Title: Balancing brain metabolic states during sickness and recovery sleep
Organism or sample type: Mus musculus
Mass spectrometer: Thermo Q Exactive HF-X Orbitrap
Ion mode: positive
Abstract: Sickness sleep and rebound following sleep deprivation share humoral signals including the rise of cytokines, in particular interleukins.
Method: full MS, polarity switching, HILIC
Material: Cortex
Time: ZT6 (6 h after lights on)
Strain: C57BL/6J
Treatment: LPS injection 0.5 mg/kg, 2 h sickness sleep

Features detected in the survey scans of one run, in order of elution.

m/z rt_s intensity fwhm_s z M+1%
431.0723 581 3.7e5 6 - -
248.9824 581 3.5e5 6 - -
126.0219 581 2.8e5 24 - -
191.0662 583 1.6e6 8 1 8
270.1002 583 6.2e5 8 - -
848.2102 583 5.9e5 7 1 47
262.1031 584 1.2e6 19 1 11
212.1010 584 8.4e5 83 - -
212.0697 584 8.0e5 20 - -
405.0090 584 5.8e5 9 - -
96.0443 584 4.2e5 10 - -
131.0339 584 3.4e5 9 - -
426.9908 584 2.9e5 7 - -
608.0882 585 5.6e6 9 1 18
277.1392 585 4.3e6 9 1 11
204.0866 585 3.3e6 9 1 8
124.0869 585 3.2e6 37 - -
138.0550 585 2.6e6 8 1 6
186.0758 585 1.8e6 8 1 9
144.0655 585 1.0e6 10 - -
423.1304 585 9.8e5 8 - -
630.0701 585 7.9e5 8 1 19
819.1236 585 7.6e5 6 - -
625.1148 585 6.1e5 10 - -
616.0446 585 4.0e5 6 - -
168.0655 585 3.0e5 19 - -
249.0451 586 3.3e6 9 - -
423.0783 586 3.1e6 7 1 10
290.0200 586 1.6e6 8 - -
239.0314 586 7.0e5 8 - -
234.0249 586 6.7e5 8 - -
126.0549 586 4.7e5 11 - -
213.0400 586 4.5e5 7 - -
483.0450 586 3.5e5 4 - -
216.0143 586 3.3e5 7 - -
251.0408 586 3.1e5 8 - -
166.0710 586 2.9e5 9 - -
195.0166 586 2.8e5 7 - -
86.0600 587 1.9e6 8 - -
241.0487 587 7.2e5 9 - -
